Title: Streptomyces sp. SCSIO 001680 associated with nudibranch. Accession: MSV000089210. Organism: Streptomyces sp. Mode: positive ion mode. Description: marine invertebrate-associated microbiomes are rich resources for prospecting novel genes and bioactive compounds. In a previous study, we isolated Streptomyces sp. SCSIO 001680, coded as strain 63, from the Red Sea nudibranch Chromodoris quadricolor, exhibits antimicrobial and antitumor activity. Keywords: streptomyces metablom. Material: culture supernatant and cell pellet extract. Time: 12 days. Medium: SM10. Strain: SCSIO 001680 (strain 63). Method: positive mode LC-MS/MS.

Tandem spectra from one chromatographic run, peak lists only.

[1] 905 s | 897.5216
897.515 40; 751.422 27; 689.423 27; 657.398 22; 625.372 20; 593.347 18; 471.264 26; 439.240 29; 409.268 27; 407.215 100; 395.253 19; 391.259 51; 375.194 47; 363.231 56; 331.208 97; 313.201 18; 281.200 27; 263.193 94; 245.186 17; 235.167 14; 193.167 15; 191.151 15; 183.112 25; 179.155 59; 177.140 13; 155.126 15; 153.112 23; 151.133 15; 149.155 19; 139.138 42; 137.123 82; 135.144 14; 129.157 63; 125.164 18; 123.150 45; 109.141 26

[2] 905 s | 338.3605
338.359 100; 321.334 19; 303.327 8; 268.290 2; 254.277 2; 240.264 2; 226.252 2; 212.240 2; 198.229 2; 184.215 2; 170.204 2; 156.194 3; 149.191 3; 139.175 2; 135.181 6; 125.165 4

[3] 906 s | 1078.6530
1078.645 97; 1039.615 14; 1021.601 68; 1016.647 27; 625.370 6; 593.347 9; 407.219 8; 375.195 9; 363.231 14; 337.218 8; 331.208 65; 313.200 5; 281.199 6; 263.192 100; 235.167 8; 179.155 10; 139.138 8; 129.158 19; 123.150 6; 109.141 5

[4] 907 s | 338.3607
338.357 100; 321.333 19; 303.325 9; 282.303 1; 268.291 2; 254.277 2; 240.264 2; 226.252 2; 212.239 2; 198.227 2; 184.216 2; 181.205 1; 177.212 1; 170.205 2; 167.195 1; 163.201 2; 156.194 2; 153.184 1; 149.190 3; 142.183 2; 139.174 2; 135.181 5; 125.164 2

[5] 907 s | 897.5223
897.512 43; 751.420 28; 689.421 26; 657.395 24; 625.371 20; 593.345 18; 471.262 27; 439.238 32; 409.266 31; 407.215 100; 395.252 20; 391.258 52; 375.192 44; 363.229 59; 331.207 96; 313.199 19; 281.199 28; 263.191 94; 245.185 17; 235.166 14; 193.166 14; 191.151 15; 183.112 24; 179.154 57; 177.140 12; 155.126 14; 153.111 23; 151.132 13; 149.154 18; 139.137 40; 137.122 76; 135.144 13; 129.157 62; 125.164 17; 123.149 43; 109.141 26

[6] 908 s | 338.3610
338.358 100; 321.334 20; 303.326 8; 296.318 1; 282.304 2; 268.291 2; 254.278 2; 240.265 2; 226.252 2; 212.240 2; 198.228 2; 184.216 2; 177.213 1; 170.205 2; 163.201 1; 156.194 2; 153.184 1; 149.191 3; 142.184 2; 139.174 2; 135.181 4; 125.165 2

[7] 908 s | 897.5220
897.516 44; 835.514 14; 751.422 27; 689.423 23; 657.397 21; 625.373 19; 593.346 17; 471.264 26; 439.240 27; 409.267 27; 407.216 96; 395.253 19; 391.259 50; 375.193 45; 363.231 54; 331.208 100; 313.200 17; 281.200 30; 263.193 96; 245.186 15; 235.167 16; 193.167 13; 191.152 16; 183.113 24; 179.155 60; 155.127 14; 153.112 24; 149.155 21; 147.176 13; 139.138 43; 137.123 87; 135.144 15; 129.158 65; 125.164 17; 123.150 43; 109.141 25

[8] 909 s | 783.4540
783.446 28; 751.420 8; 721.448 30; 689.423 14; 669.359 8; 657.396 16; 625.372 19; 593.346 15; 407.216 24; 395.254 8; 375.193 11; 363.230 18; 351.232 8; 333.223 11; 331.208 37; 319.209 13; 263.192 100; 247.165 9; 245.185 10; 193.166 10; 183.112 8; 179.155 24; 175.161 8; 153.111 18; 151.133 14; 149.154 17; 147.176 8; 139.137 21; 137.123 61; 135.144 11; 133.166 9; 125.164 15; 123.150 26; 113.134 9; 109.141 27; 99.126 16

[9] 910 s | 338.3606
338.358 100; 321.334 19; 303.326 8; 296.317 1; 282.303 1; 268.291 2; 254.278 2; 240.265 2; 226.253 2; 212.241 2; 198.228 2; 184.216 2; 170.205 2; 167.195 1; 156.194 2; 153.184 1; 149.191 3; 139.174 2; 135.181 4; 125.165 2

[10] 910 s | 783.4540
783.448 32; 751.424 8; 721.449 33; 689.424 15; 669.361 10; 657.397 20; 625.372 21; 593.347 18; 471.264 9; 407.216 28; 395.254 9; 375.194 12; 363.230 19; 351.232 8; 333.223 13; 331.208 38; 319.210 13; 263.192 100; 247.164 9; 245.186 11; 193.167 10; 179.155 25; 175.161 8; 153.112 19; 151.133 14; 149.155 19; 147.176 9; 139.138 21; 137.123 61; 135.144 11; 133.166 9; 125.164 15; 123.150 24; 113.134 10; 109.141 23; 99.126 17

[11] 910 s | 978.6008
978.593 100; 951.523 77; 946.569 13; 921.547 46; 916.594 29; 889.523 59; 743.432 5; 625.372 5; 593.346 6; 407.217 5; 383.253 5; 375.193 13; 363.230 7; 351.231 7; 331.208 54; 319.210 4; 313.201 5; 301.202 4; 293.198 4; 263.192 77; 247.164 9; 235.167 6; 221.191 3; 195.182 3; 193.165 4; 179.155 14; 153.148 3; 149.154 4; 139.137 10; 137.123 22; 129.157 18; 123.149 11; 109.141 6

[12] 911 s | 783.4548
783.448 33; 751.422 9; 721.448 33; 689.422 18; 669.361 9; 657.397 22; 625.372 23; 593.346 19; 407.215 28; 395.253 9; 375.192 13; 363.230 20; 333.223 13; 331.208 38; 319.210 13; 264.195 16; 263.192 100; 247.164 10; 245.185 11; 193.166 11; 191.151 8; 183.112 9; 179.155 25; 153.112 19; 151.133 15; 149.155 18; 147.176 8; 139.138 22; 137.123 62; 135.144 11; 133.166 9; 125.164 16; 123.150 25; 113.134 9; 109.141 25; 99.126 16

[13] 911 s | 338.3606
338.358 100; 321.334 20; 303.326 9; 240.265 3; 212.241 3; 149.192 4; 135.181 6; 125.165 4

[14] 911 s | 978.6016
978.593 100; 951.522 79; 946.568 13; 921.548 47; 916.591 32; 889.522 65; 743.428 4; 657.398 4; 625.372 5; 593.346 8; 407.217 5; 383.252 6; 375.194 12; 363.230 7; 351.232 6; 331.208 60; 313.199 5; 293.199 4; 263.192 86; 247.164 9; 245.184 5; 235.167 6; 221.191 4; 193.167 4; 179.155 13; 149.155 4; 139.138 10; 137.123 25; 129.158 15; 123.150 10; 109.141 8

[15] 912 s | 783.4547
783.450 33; 751.424 9; 721.450 33; 689.425 17; 669.362 10; 657.399 22; 625.373 23; 593.348 20; 471.264 9; 407.216 27; 395.254 8; 375.194 12; 363.231 20; 333.224 13; 331.209 37; 319.211 13; 264.196 17; 263.193 100; 247.165 10; 245.186 11; 193.167 11; 191.152 9; 179.155 27; 161.151 8; 153.112 20; 151.133 15; 149.155 19; 139.138 21; 137.123 60; 135.145 11; 133.166 9; 125.165 16; 123.150 26; 113.134 10; 109.141 25; 99.126 17

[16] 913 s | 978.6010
978.595 100; 951.525 83; 946.570 12; 921.551 42; 916.595 32; 889.524 60; 743.433 5; 657.398 4; 625.376 6; 607.364 4; 593.351 6; 407.218 6; 383.256 5; 375.193 15; 363.232 8; 351.234 6; 331.208 62; 319.211 5; 313.202 6; 295.213 4; 263.193 85; 247.165 8; 235.167 6; 221.191 4; 195.182 4; 193.167 4; 179.155 15; 153.149 4; 149.155 5; 139.138 12; 137.123 23; 129.158 16; 123.150 10; 109.141 6

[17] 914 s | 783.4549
783.449 30; 751.423 8; 721.449 30; 689.424 16; 669.362 9; 657.398 19; 625.373 20; 593.348 17; 471.265 8; 407.216 25; 395.254 9; 375.193 11; 363.231 19; 333.224 13; 331.208 36; 319.210 14; 263.193 100; 247.165 10; 245.185 11; 193.167 11; 183.112 8; 179.155 29; 161.150 9; 153.112 20; 151.133 16; 149.155 20; 147.176 9; 139.138 24; 137.123 65; 135.144 12; 133.166 9; 125.165 17; 123.150 27; 113.134 10; 109.141 25; 99.126 18

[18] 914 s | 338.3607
338.359 100; 321.334 20; 135.181 5; 121.171 5; 111.192 5; 107.163 4; 97.184 8; 95.170 12; 83.177 12; 69.172 5

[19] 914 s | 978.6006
978.595 100; 951.524 74; 946.570 11; 921.549 41; 916.593 29; 889.524 56; 743.427 4; 625.372 6; 593.348 6; 407.218 6; 383.256 6; 375.194 12; 363.231 8; 351.234 5; 331.208 57; 313.202 6; 293.201 3; 279.186 4; 263.193 81; 247.164 8; 235.167 6; 221.193 3; 193.166 4; 179.155 16; 149.156 4; 139.138 9; 137.123 23; 129.158 18; 123.150 9; 109.141 7

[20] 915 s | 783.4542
783.449 28; 721.448 27; 689.423 13; 657.398 17; 625.371 17; 593.347 14; 407.216 21; 375.194 11; 363.231 18; 333.223 11; 331.208 35; 319.211 13; 263.193 100; 247.164 11; 245.186 11; 219.176 8; 193.167 11; 191.152 10; 183.113 9; 181.134 8; 179.155 27; 175.162 10; 161.150 9; 155.127 8; 153.112 22; 151.133 16; 149.155 21; 147.176 10; 139.138 24; 137.123 69; 135.145 13; 133.166 10; 125.164 18; 123.150 29; 113.134 11; 99.126 18

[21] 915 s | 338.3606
338.359 100; 321.334 20; 184.215 3; 135.181 6

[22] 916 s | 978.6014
978.595 99; 951.523 100; 921.549 53; 916.592 28; 889.524 68; 743.434 5; 593.348 6; 407.217 7; 383.255 5; 375.192 15; 331.209 54; 313.200 6; 263.193 92; 235.167 7; 221.192 4; 193.167 5; 179.156 15; 139.138 12; 137.123 26; 129.158 15; 123.150 11; 109.141 8

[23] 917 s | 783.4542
783.450 31; 751.424 8; 721.450 31; 689.424 15; 669.362 8; 657.401 17; 625.373 16; 593.347 12; 407.217 23; 395.255 8; 375.195 12; 363.232 16; 351.234 8; 333.225 12; 331.209 32; 319.211 14; 263.193 100; 247.165 11; 245.186 11; 225.113 7; 219.176 7; 193.167 11; 191.152 9; 179.156 25; 177.142 9; 161.151 10; 153.112 19; 149.155 23; 139.138 25; 137.123 62; 135.144 11; 133.166 8; 125.165 13; 123.150 31; 109.141 25; 99.126 18

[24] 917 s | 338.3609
338.360 100; 128.175 5; 111.192 7; 107.164 6; 97.184 13; 83.177 13

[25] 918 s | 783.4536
783.450 37; 751.424 9; 721.449 34; 689.426 15; 657.396 17; 625.373 17; 593.347 12; 407.218 23; 375.193 8; 363.230 15; 333.223 11; 331.209 33; 263.193 100; 259.201 6; 245.187 10; 219.176 10; 203.149 6; 193.166 11; 191.152 11; 189.137 6; 183.113 9; 179.156 26; 175.160 9; 167.159 8; 165.144 6; 161.151 9; 153.112 23; 149.155 24; 145.162 6; 139.138 26; 137.123 66; 125.165 23; 123.150 31; 119.157 6; 109.141 27; 99.126 19

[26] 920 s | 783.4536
783.447 32; 751.420 10; 721.452 33; 689.421 17; 657.399 16; 625.373 22; 471.267 8; 407.216 20; 363.232 17; 333.224 11; 331.208 31; 263.193 100; 245.186 12; 232.096 10; 225.111 8; 219.175 8; 203.185 7; 193.166 13; 191.152 10; 183.113 9; 179.155 33; 175.162 8; 163.166 5; 161.151 8; 155.126 11; 153.111 24; 149.155 22; 143.095 8; 139.138 23; 137.123 72; 125.165 20; 123.150 27; 116.144 6; 113.133 13; 109.141 28; 99.125 19

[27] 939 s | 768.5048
768.501 13; 653.441 10; 119.157 42; 116.144 100

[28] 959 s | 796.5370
796.535 14; 547.403 6; 413.338 4; 119.157 22; 116.143 100

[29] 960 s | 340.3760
340.376 100; 102.171 11; 88.164 12; 74.158 3

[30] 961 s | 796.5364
796.533 15; 681.473 5; 547.402 6; 119.157 19; 116.144 100

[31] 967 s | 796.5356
796.534 17; 681.473 11; 119.157 45; 116.144 100

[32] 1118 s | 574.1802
365.120 57; 232.097 100; 203.094 17

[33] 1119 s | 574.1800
365.120 53; 232.096 100; 203.095 18

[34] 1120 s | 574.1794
365.120 56; 232.096 100; 203.094 16; 185.089 8
